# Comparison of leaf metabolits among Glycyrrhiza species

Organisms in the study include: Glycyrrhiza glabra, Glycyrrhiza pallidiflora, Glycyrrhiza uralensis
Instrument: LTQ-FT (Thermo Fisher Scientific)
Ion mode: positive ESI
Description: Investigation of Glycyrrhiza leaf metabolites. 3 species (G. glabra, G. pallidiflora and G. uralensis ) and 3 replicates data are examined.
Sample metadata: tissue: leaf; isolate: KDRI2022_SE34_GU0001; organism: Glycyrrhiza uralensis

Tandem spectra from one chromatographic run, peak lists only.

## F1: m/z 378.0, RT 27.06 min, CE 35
# High (>20%)
310.0

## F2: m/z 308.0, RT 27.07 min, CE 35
# High (>20%)
280.0,244.1,265.9,202.0
# Mid (5-20%)
245.1,209.1,208.1,175.0
# Low (<5%)
238.0,180.1,223.0,216.1

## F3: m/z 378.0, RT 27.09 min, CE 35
# High (>20%)
310.0

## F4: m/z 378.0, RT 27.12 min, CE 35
# High (>20%)
310.0

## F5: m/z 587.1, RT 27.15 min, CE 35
# High (>20%)
569.2
# Mid (5-20%)
551.1
# Low (<5%)
527.1,497.1,467.1,479.1,509.1,533.1

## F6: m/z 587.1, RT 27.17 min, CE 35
# High (>20%)
569.2
# Mid (5-20%)
551.1,497.2
# Low (<5%)
527.2,479.1,467.2

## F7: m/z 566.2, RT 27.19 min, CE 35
# High (>20%)
548.1,530.1,512.2,428.1
# Mid (5-20%)
500.2,482.2,446.1,427.2,458.2
# Low (<5%)
470.2,410.2,476.2

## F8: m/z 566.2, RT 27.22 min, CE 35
# High (>20%)
548.1,530.1,512.1,500.1,428.2
# Mid (5-20%)
482.1,446.2,458.1
# Low (<5%)
470.2,427.2,410.2,476.1

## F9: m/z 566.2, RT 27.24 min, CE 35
# High (>20%)
548.1,530.2,512.1,500.1,428.2
# Mid (5-20%)
482.1,446.2,458.1
# Low (<5%)
427.2,410.2,470.2,476.2,445.2

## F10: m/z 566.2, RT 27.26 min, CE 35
# High (>20%)
548.1,530.1,512.1,500.1
# Mid (5-20%)
428.2,482.3,446.2,427.2,458.2,470.2
# Low (<5%)
410.2,481.7

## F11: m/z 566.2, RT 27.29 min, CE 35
# High (>20%)
548.1,530.1,512.1,500.2,428.1
# Mid (5-20%)
482.1,446.2,458.2
# Low (<5%)
470.2,427.1,410.2,499.4

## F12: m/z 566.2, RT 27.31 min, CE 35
# High (>20%)
548.1,530.1,512.1,500.1
# Mid (5-20%)
428.2,482.1,446.1,458.1,470.1
# Low (<5%)
427.2,410.2,476.2

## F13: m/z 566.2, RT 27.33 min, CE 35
# High (>20%)
548.1,530.1,512.1,500.1
# Mid (5-20%)
428.2,482.2,446.2,458.1
# Low (<5%)
470.2,427.2,410.2,476.1

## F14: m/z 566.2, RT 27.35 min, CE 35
# High (>20%)
548.1,530.1,512.1,500.1
# Mid (5-20%)
428.1,482.2,446.2,458.1
# Low (<5%)
427.2,410.2,470.2,476.1,499.4

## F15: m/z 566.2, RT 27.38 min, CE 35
# High (>20%)
548.1,530.1,512.1,500.1,428.2
# Mid (5-20%)
482.2,446.2,458.1
# Low (<5%)
470.2,427.2,410.2

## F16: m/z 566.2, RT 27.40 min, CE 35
# High (>20%)
548.1,530.1,512.1
# Mid (5-20%)
428.2,500.2,482.1,446.2,458.1
# Low (<5%)
427.2,470.3,410.2,499.6,445.1

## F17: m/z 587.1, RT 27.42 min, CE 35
# High (>20%)
569.2
# Mid (5-20%)
551.1
# Low (<5%)
497.1,527.1,467.2,479.2,509.2,533.3

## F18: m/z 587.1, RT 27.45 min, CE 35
# High (>20%)
569.2
# Mid (5-20%)
551.1
# Low (<5%)
527.1,497.1,467.1,479.2,509.1

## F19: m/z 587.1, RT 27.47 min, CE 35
# High (>20%)
569.2
# Mid (5-20%)
551.1
# Low (<5%)
527.2,497.1,467.2,479.2,509.2

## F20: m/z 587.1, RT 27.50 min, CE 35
# High (>20%)
569.1
# Mid (5-20%)
551.1
# Low (<5%)
527.2,497.2,467.2,479.1

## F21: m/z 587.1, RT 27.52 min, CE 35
# High (>20%)
569.1
# Mid (5-20%)
551.1
# Low (<5%)
527.2,497.1,467.2,479.2,533.2,509.1

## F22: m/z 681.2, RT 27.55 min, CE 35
# High (>20%)
663.1,457.1,645.1,561.1
# Mid (5-20%)
615.1,597.1,627.1,585.2,543.2,609.1,567.2
# Low (<5%)
409.1,355.2,475.2,421.1

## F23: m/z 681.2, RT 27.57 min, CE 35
# High (>20%)
663.0,457.1,645.1,561.1
# Mid (5-20%)
615.1,597.1,627.1,585.2,609.2,543.1,567.2
# Low (<5%)
355.2,475.1,409.2,421.1

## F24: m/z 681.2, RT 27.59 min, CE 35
# High (>20%)
663.1,457.1,645.1,561.1
# Mid (5-20%)
597.1,615.1,627.2,585.2,543.2,609.2,567.1
# Low (<5%)
355.2,409.2,475.2,421.2

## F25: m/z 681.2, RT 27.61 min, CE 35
# High (>20%)
663.1,457.1,645.1,561.1
# Mid (5-20%)
597.1,615.1,627.2,585.2,609.1,543.1,567.2
# Low (<5%)
409.1,355.1,421.1,475.1

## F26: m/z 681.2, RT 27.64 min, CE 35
# High (>20%)
663.1,457.1,645.1,561.1
# Mid (5-20%)
615.2,597.2,627.1,585.1,609.2,543.2,567.2
# Low (<5%)
421.1,355.2,475.1,409.1

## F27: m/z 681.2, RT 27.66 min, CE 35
# High (>20%)
663.1,457.1,645.1,561.2
# Mid (5-20%)
597.2,615.2,627.1,585.1,609.2,543.1
# Low (<5%)
567.2,271.1,409.2,475.1,355.2,421.1

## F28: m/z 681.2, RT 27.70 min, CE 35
# High (>20%)
663.1,457.1,645.1,561.1
# Mid (5-20%)
597.1,615.1,271.1,627.1,585.1,543.2,609.1,567.2
# Low (<5%)
519.1,355.2,433.0,409.2,475.2,421.2

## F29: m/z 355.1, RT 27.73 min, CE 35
# High (>20%)
193.1

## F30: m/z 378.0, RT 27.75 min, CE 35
# High (>20%)
310.0

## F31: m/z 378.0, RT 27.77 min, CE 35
# High (>20%)
310.0

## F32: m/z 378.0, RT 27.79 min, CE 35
# High (>20%)
310.0

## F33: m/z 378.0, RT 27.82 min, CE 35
# High (>20%)
310.0

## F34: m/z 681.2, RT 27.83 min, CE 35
# High (>20%)
663.0,271.1,543.1,645.1,627.1
# Mid (5-20%)
519.1,457.2,475.1,433.1,561.2,523.2,481.2,525.1
# Low (<5%)
499.2,355.1,615.1,597.0,501.1

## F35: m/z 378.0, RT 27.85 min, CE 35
# High (>20%)
310.0

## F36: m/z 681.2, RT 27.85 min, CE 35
# High (>20%)
663.1,543.1,645.1,271.1,627.2
# Mid (5-20%)
475.1,457.1,523.2,561.1,519.1,433.1,481.2,499.2
# Low (<5%)
525.1,355.2,421.2

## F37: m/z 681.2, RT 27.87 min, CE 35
# High (>20%)
663.1,543.1,645.1,271.1,627.1
# Mid (5-20%)
475.1,523.1,457.1,561.1,481.1,499.1,525.1
# Low (<5%)
519.1,433.1,355.2,577.2,421.2

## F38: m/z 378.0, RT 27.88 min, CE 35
# High (>20%)
310.0

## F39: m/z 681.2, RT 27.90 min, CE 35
# High (>20%)
663.1,543.1,645.1,627.1
# Mid (5-20%)
475.1,523.1,457.1,271.1,561.1,481.2,499.2,525.2
# Low (<5%)
519.0,355.2,421.2

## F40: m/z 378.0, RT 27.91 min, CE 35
# High (>20%)
310.0

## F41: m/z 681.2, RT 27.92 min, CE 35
# High (>20%)
663.1,543.1,645.1,627.2
# Mid (5-20%)
475.1,523.1,457.2,561.1,481.2,525.2,499.2
# Low (<5%)
271.1,355.2,577.2

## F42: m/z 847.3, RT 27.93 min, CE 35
# High (>20%)
667.0,649.2,684.9,829.2
# Mid (5-20%)
461.2,631.1,772.6,565.0,479.0,547.1,613.2,811.0,715.8,527.1,571.2,803.3,505.1
# Low (<5%)
529.0

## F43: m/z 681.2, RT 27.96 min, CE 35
# High (>20%)
663.1,543.1,645.1,627.1
# Mid (5-20%)
475.1,523.2,457.2,561.1,481.3,499.2,525.2
# Low (<5%)
355.1,421.2

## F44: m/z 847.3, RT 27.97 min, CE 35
# High (>20%)
667.0,649.0,684.9,829.1,772.2
# Mid (5-20%)
631.1,461.0,547.1,565.1,811.0,529.1,527.2,613.1,479.0,571.1,773.0,715.8
# Low (<5%)
485.0

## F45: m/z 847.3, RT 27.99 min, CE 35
# High (>20%)
649.1,667.0,685.0,829.1
# Mid (5-20%)
461.1,565.1,772.3,631.0,613.2,479.1,547.0,773.1,715.7,571.1,811.0,527.1,803.4,407.0

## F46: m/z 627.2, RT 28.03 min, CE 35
# High (>20%)
319.1,481.0
# Mid (5-20%)
608.3
# Low (<5%)
609.3,465.0

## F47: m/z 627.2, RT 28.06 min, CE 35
# High (>20%)
319.1,481.1
# Mid (5-20%)
608.3
# Low (<5%)
609.3,465.1,463.1,414.2,583.2

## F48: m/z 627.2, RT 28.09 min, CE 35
# High (>20%)
319.1,481.0
# Mid (5-20%)
608.3,609.3
# Low (<5%)
414.2,465.2,583.3

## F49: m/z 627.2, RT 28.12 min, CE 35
# High (>20%)
319.2,608.3,481.2,609.3
# Mid (5-20%)
414.3,583.4,413.3,465.2
# Low (<5%)
303.1,594.4,591.2,480.5,397.4,382.4,451.2,396.4,478.4,595.3

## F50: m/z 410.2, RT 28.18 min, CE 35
# High (>20%)
392.2,272.2,366.3,314.1,341.9,326.2,338.1
# Mid (5-20%)
271.2,382.1,290.1,289.0,248.2,356.2,401.0,380.3,387.1,313.4,245.2

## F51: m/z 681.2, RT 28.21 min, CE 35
# High (>20%)
271.1,433.2,519.1
# Low (<5%)
595.0,663.0

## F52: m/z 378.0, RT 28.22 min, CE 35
# High (>20%)
310.0

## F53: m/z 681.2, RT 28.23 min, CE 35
# High (>20%)
271.1,433.1,519.0
# Mid (5-20%)
595.0
# Low (<5%)
662.9

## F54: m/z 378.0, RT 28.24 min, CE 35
# High (>20%)
310.0

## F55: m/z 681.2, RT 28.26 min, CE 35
# High (>20%)
271.1,433.1,519.1
# Mid (5-20%)
595.1

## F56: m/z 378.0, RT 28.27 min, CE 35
# High (>20%)
310.0

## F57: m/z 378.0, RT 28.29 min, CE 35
# High (>20%)
310.0

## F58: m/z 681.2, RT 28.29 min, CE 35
# High (>20%)
271.1,519.0,433.1
# Low (<5%)
595.0,663.1

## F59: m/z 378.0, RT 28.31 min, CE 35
# High (>20%)
310.0

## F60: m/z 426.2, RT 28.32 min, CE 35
# High (>20%)
247.1
# Mid (5-20%)
313.1,289.1
# Low (<5%)
337.2,391.1,373.0,409.0,355.1

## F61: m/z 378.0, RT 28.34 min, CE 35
# High (>20%)
310.0

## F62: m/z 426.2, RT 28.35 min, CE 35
# High (>20%)
247.1
# Mid (5-20%)
313.1,289.2,337.2
# Low (<5%)
373.1,391.1,355.1,409.1

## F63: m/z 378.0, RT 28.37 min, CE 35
# High (>20%)
310.0

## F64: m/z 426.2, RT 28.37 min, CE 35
# High (>20%)
247.1
# Mid (5-20%)
313.2,289.1
# Low (<5%)
337.1,373.0,391.0,355.0,409.0

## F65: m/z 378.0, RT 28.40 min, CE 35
# High (>20%)
310.0

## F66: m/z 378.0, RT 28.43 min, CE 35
# High (>20%)
310.0

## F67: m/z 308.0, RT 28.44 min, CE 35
# High (>20%)
280.0,244.1,265.9,202.0
# Mid (5-20%)
245.1,209.1,175.0,208.1
# Low (<5%)
238.1,180.1,223.0

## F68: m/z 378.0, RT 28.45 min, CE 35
# High (>20%)
310.0

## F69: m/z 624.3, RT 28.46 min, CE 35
# High (>20%)
412.3,606.1,607.2,448.3,411.3,580.2,437.9,543.4
# Mid (5-20%)
413.3,380.3,562.4,549.9,579.0,533.7,189.1,609.6,542.0,560.7

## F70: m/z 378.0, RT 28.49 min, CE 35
# High (>20%)
310.0

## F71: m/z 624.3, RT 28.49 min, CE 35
# High (>20%)
606.4,412.3,411.3,607.4,437.9,380.3,580.2,448.3,462.1,461.3
# Mid (5-20%)
209.1,381.4,444.3,615.4,592.3,543.4,605.6,447.3

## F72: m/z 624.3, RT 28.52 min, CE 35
# High (>20%)
606.3,412.4,438.1,607.2,448.4,411.4,462.2,592.4,209.2,580.3
# Mid (5-20%)
447.4,567.0,436.3,461.5,500.3,579.5,578.3,444.0

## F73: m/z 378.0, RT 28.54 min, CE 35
# High (>20%)
310.0

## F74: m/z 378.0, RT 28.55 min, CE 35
# High (>20%)
309.9
